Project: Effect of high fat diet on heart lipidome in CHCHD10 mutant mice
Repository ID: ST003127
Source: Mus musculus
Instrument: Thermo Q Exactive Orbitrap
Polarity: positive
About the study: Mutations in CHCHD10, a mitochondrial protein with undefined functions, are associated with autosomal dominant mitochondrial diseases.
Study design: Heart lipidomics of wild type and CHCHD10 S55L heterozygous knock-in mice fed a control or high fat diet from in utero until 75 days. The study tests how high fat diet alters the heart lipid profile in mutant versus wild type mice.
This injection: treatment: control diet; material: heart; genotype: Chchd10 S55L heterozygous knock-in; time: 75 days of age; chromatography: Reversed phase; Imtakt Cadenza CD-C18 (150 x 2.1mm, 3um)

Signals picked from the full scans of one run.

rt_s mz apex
1408 712.6795 2.9e5
1408 950.7276 2.7e5
1408 392.2869 2.7e5
1408 910.7856 2.6e5
1409 857.7391 7.0e5
1409 790.7622 3.3e5
1409 735.0611 3.2e5
1410 968.7684 5.0e6
1410 804.7063 1.4e6
1410 830.7217 1.3e6
1410 984.8341 9.0e5
1410 1026.8991 3.1e5
1410 930.8244 2.7e5
1412 1010.8489 2.1e6
1412 1051.9114 6.1e5
1412 373.2366 5.5e5
1412 751.5603 4.2e5
1412 482.4044 4.1e5
1412 526.4307 3.5e5
1413 885.6707 5.9e6
1413 892.7940 4.0e6
1413 918.8094 3.4e6
1413 964.8092 3.3e6
1413 923.7713 2.4e6
1413 713.5491 2.3e6
1413 603.4396 2.0e6
1413 645.4867 1.9e6
1413 467.3149 1.7e6
1413 399.2520 1.3e6
1413 866.7774 1.3e6
1413 739.5648 1.2e6
1413 577.4244 1.1e6
1413 659.5017 1.0e6
1413 509.3620 1.0e6
1413 591.4402 1.0e6
1413 942.8093 8.5e5
1413 932.7679 7.5e5
1413 632.5274 7.4e5
1413 708.7212 7.3e5
1413 752.7477 7.3e5
1413 807.6271 5.9e5
1413 1018.7940 5.8e5
1413 395.3666 5.8e5
1413 767.5962 5.7e5
1413 643.4714 5.7e5
1413 507.3464 5.5e5
1413 832.6668 5.4e5
1413 906.7517 5.0e5
1413 667.6165 4.9e5
1413 331.1896 4.8e5
1413 442.3026 4.5e5
1413 613.5694 4.1e5
1413 1046.8128 3.8e5
1413 824.7667 3.6e5
1413 341.3197 3.0e5
1414 907.7256 4.9e6
1414 740.6748 3.6e6
1414 951.7972 3.6e6
1414 936.7778 2.3e6
1414 781.6115 2.2e6
1414 671.5020 2.0e6
1414 923.7469 1.9e6
1414 535.3776 1.8e6
1414 909.7445 1.7e6
1414 1036.8639 1.2e6
1414 901.6457 1.2e6
1414 455.3146 1.1e6
1414 523.3774 8.9e5
1414 944.8196 8.6e5
1414 727.5651 8.3e5
1414 441.2995 8.1e5
1414 728.5677 7.1e5
1414 575.4084 5.1e5
1414 327.3041 5.0e5
1414 831.6641 4.9e5
1414 387.2522 4.7e5
1414 699.5340 4.6e5
1414 501.4080 4.6e5
1414 563.4092 4.5e5
1414 631.4711 4.3e5
1414 685.5179 3.5e5
1414 545.5074 3.3e5
1414 549.3937 3.1e5
1415 372.3184 1.3e6
1415 850.7834 7.6e5
1415 606.5528 6.4e5
1415 547.4714 6.3e5
1415 617.4556 4.0e5
1416 804.7780 8.6e5
1416 797.6617 4.6e5
1416 975.7380 4.5e5
1418 997.8025 4.5e6
1418 550.5914 1.6e6
1418 823.6773 1.1e6
1418 929.8354 1.0e6
1418 830.7941 8.5e5
1418 827.7094 5.4e5
1418 856.8105 4.9e5
1418 836.7681 4.3e5
1418 825.7711 2.9e5
1419 754.6905 2.9e6
1419 865.5522 1.9e6
1419 849.6931 1.7e6
1419 737.0567 7.2e5
1419 1048.8283 4.9e5
1419 853.7270 4.5e5
1419 949.7233 4.0e5
1419 642.6023 3.3e5
1419 1014.8460 3.2e5
1420 875.7078 2.6e6
1420 897.8629 6.0e5
1420 891.6826 6.0e5
1421 996.7987 5.7e6
1421 980.8614 2.7e6
1421 1022.8136 1.8e6
1421 917.6978 1.1e6
1421 899.7110 9.8e5
1421 1066.8257 4.5e5
1422 901.7235 5.1e6
1422 925.7235 2.9e6
1422 951.7387 2.3e6
1422 1030.8774 1.8e6
1422 1004.8626 1.6e6
1422 941.6984 9.5e5
1422 953.8332 8.8e5
1422 409.3820 5.2e5
1422 369.3509 4.8e5
1422 660.9515 4.7e5
1422 438.3780 3.7e5
1422 1049.8330 3.6e5
1422 838.7858 3.2e5
1422 597.4872 3.1e5
1424 755.6941 1.3e6
1424 1016.8611 9.1e5
1424 662.9467 8.8e5
1424 967.7138 6.9e5
1424 1002.8454 4.5e5
1424 932.8399 4.3e5
1424 811.6768 2.8e5
1425 780.7060 4.9e6
1425 426.4660 1.7e6
1425 990.8474 1.2e6
1425 988.8320 7.7e5
1425 850.8219 4.3e5
1425 876.8367 3.5e5
1425 874.6952 2.8e5
1426 858.7528 5.2e6
1426 832.7372 4.4e6
1426 962.8145 8.6e5
1426 706.6480 5.6e5
1426 1058.8475 3.2e5
1427 884.7689 5.2e6
1427 977.7552 8.5e5
1427 1056.8929 4.4e5
1427 793.5550 3.2e5
1429 992.8617 2.0e6
1429 964.8308 1.6e6
1429 922.6874 1.0e6
1429 979.8498 8.3e5
1429 738.0575 5.1e5
1429 970.7318 4.5e5
1429 1092.8410 4.4e5
1429 676.9993 4.2e5
1430 927.7388 5.5e6
1430 1024.8299 2.5e6
1430 934.7845 1.7e6
1430 922.8792 9.7e5
1430 944.7157 7.2e5
1430 961.8019 5.4e5
1430 810.7495 3.1e5
1431 908.7679 2.4e6
1431 825.6917 2.3e6
1431 920.8221 1.0e6
1431 799.6765 8.0e5
1431 894.8079 7.3e5
1431 832.8099 4.8e5
1431 1058.9071 4.4e5
1432 878.8138 1.4e6
1432 864.7992 1.3e6
1432 521.4557 8.0e5
1432 784.5823 7.7e5
1432 806.5674 6.7e5
1432 744.5523 6.4e5
1433 786.5997 5.3e6
1433 916.8307 5.2e6
1433 851.7082 5.0e6
1433 904.8284 3.6e6
1433 810.5981 3.1e6
1433 549.4870 2.5e6
1433 760.5835 2.3e6
1433 573.4866 1.8e6
1433 768.5525 1.3e6
1433 547.4707 1.2e6
1433 867.6813 1.1e6
1435 914.8165 4.9e6
1435 928.8313 2.8e6
1435 881.7587 2.8e6
1435 890.8154 2.3e6
1435 979.7698 1.2e6
1435 858.8249 1.1e6
1435 829.7269 9.5e5
1436 940.8324 4.2e6
1436 575.5026 4.1e6
1436 919.7138 3.3e6
1436 955.8493 3.3e6
1436 768.6637 2.9e6
1436 910.7837 2.7e6
1436 855.7396 2.4e6
1436 769.6679 2.3e6
1437 1033.8957 2.5e6
1437 893.6979 2.3e6
1437 1036.8626 9.9e5
1438 953.7537 4.3e6
1439 992.8623 2.9e6
1439 1032.8914 2.1e6
1439 578.6218 6.8e5
1441 1006.8773 4.8e6
1441 928.7420 4.1e6
1441 1018.8775 1.9e6
1441 943.7147 1.5e6
1441 758.5673 8.3e5
1441 969.7277 7.9e5
1443 980.8611 2.3e6
1443 815.7809 1.1e6
1443 409.3817 7.2e5
1443 895.7552 4.7e5
1444 1034.9072 2.4e6
1444 865.7236 4.2e5
1445 955.7685 5.1e6
1445 966.8462 2.5e6
1445 1026.8450 2.4e6
1445 1021.8962 1.2e6
1445 971.7423 1.1e6
1445 891.7392 7.5e5
1445 1005.8604 7.0e5
1445 988.8310 6.9e5
1445 878.7598 6.0e5
1445 792.5522 5.1e5
1445 626.5201 4.4e5
1445 1062.8781 4.1e5
1447 994.8772 4.3e6
1447 936.7994 3.1e6
1447 945.7278 2.8e6
1447 962.8142 2.0e6
1447 904.7745 1.9e6
1447 981.7859 1.6e6
1447 925.8982 1.1e6
1447 1052.8612 6.2e5
1448 871.8444 1.7e6
1448 391.2834 1.1e6
1448 388.3414 1.0e6
1448 855.7313 9.8e5
1449 856.8094 1.8e6
1450 943.8489 4.5e6
1450 549.4869 4.2e6
1450 523.4716 3.6e6
1450 885.8589 3.5e6
1450 857.8191 1.9e6
1450 1020.8927 1.7e6
1450 869.6999 1.3e6
1451 883.7724 4.1e6
1451 906.8462 3.3e6
1451 933.8089 2.9e6
1451 932.8063 2.7e6
1451 893.8355 2.1e6
1453 921.7278 3.6e6
1453 857.7584 3.0e6
1453 896.7167 2.7e6
1454 942.8470 5.0e6
1454 938.8131 3.7e6
1454 858.7610 3.2e6
1454 880.8302 7.4e5
1455 892.8297 3.7e6
1455 551.5025 3.5e6
1455 895.7152 2.9e6
1455 884.7793 1.8e6
1457 827.7073 1.1e6
1457 984.8415 9.5e5
1459 996.8924 3.5e6
1459 969.8652 1.4e6
1460 1028.8597 1.9e6
1460 1022.9085 1.7e6
1460 973.7606 1.2e6
1460 907.8491 1.1e6
1460 830.7626 8.4e5
1461 957.7845 5.0e6
1461 1036.9235 3.0e6
1461 856.7737 1.9e6
1461 947.7429 1.6e6
1461 995.8801 1.3e6
1461 606.6535 1.3e6
1461 792.5523 8.8e5
1461 744.5531 3.2e5
1462 964.8294 2.2e6
1462 810.5990 1.6e6
1462 834.5982 1.5e6
1462 760.5839 1.4e6
1462 893.7547 1.2e6
1462 787.6026 1.2e6
1462 867.7401 1.2e6
1462 958.8267 1.1e6
1462 788.6137 1.0e6
1462 662.9472 8.9e5
1462 795.6270 8.0e5
1462 664.4556 7.2e5
1462 1062.9387 6.8e5
1462 993.8606 6.5e5
1462 815.6712 5.7e5
1462 653.5495 4.7e5
1462 785.5866 4.5e5
1462 812.6149 3.6e5
1462 660.9510 2.8e5
1463 940.8301 5.6e6
1463 983.7998 1.4e6
1463 990.8453 1.1e6
1463 919.7690 1.0e6
1463 758.5680 9.2e5
1463 814.6663 6.6e5
1463 649.5181 5.2e5
1463 871.7576 4.7e5
1465 946.7844 7.0e5
1466 371.3151 4.5e6
1466 880.7753 2.8e6
1466 965.8316 1.8e6
1467 1030.8756 2.0e6
1467 688.6013 1.5e6
1468 923.7457 4.8e6
1468 897.7284 3.6e6
1468 961.8450 1.0e6
1472 919.8496 5.8e6
1472 1012.9243 5.5e6
1472 998.9069 4.6e6
1472 966.8454 3.0e6
1472 885.7921 2.5e6
1472 629.5491 2.0e6
1473 856.7417 3.8e6
1473 907.8451 2.3e6
1473 860.7724 2.2e6
1473 851.8722 1.8e6
1474 933.7865 5.9e6
1474 894.8435 2.3e6
1474 871.7146 1.1e6
1475 810.5985 2.0e6
1475 893.8309 1.9e6
1477 857.7461 1.2e6
1477 960.8382 1.2e6
1478 663.4536 2.1e6
1478 602.5210 2.0e6
1478 600.5054 1.5e6
1478 1031.8803 1.2e6
1478 949.7589 1.0e6
1478 913.7595 7.0e5
1479 934.7865 2.4e6
1479 896.7700 1.6e6
1479 879.7408 1.1e6
1479 1039.9429 9.0e5
1479 811.7564 5.1e5
1480 959.8017 2.5e6
1480 760.5833 2.4e6
1480 784.5839 1.9e6
1480 985.8173 1.4e6
1480 758.5686 1.4e6
1480 915.7756 1.3e6
1480 806.7581 1.0e6
1480 836.6116 7.0e5
1480 996.8891 5.7e5
1480 734.5677 5.5e5
1480 664.6017 5.2e5
1480 958.7893 4.9e5
1480 767.5407 4.9e5
1480 796.6319 4.5e5
1481 1006.8771 5.6e6
1481 829.7260 9.5e5
1481 1024.9248 9.1e5
1481 867.7753 6.5e5
1481 868.7792 6.1e5
1481 863.7446 6.0e5
1481 1010.9078 5.8e5
1481 625.5185 5.1e5
1481 591.5336 4.3e5
1481 611.5384 4.2e5
1481 617.5488 3.4e5
1481 1050.9392 3.3e5
1481 920.7702 3.0e5
1481 835.7562 2.9e5
1483 838.7837 4.9e6
1483 921.7856 1.6e6
1483 895.7691 1.4e6
1483 1032.8907 1.4e6
1483 889.7603 1.0e6
1483 869.7538 5.0e5
1483 975.7742 4.7e5
1483 1064.9568 4.5e5
1483 549.4870 4.5e5
1483 922.8229 4.4e5
1483 515.4232 2.9e5
1484 832.7737 3.1e6
1484 532.4110 8.0e5
1484 870.7548 5.8e5
1484 880.7458 5.5e5
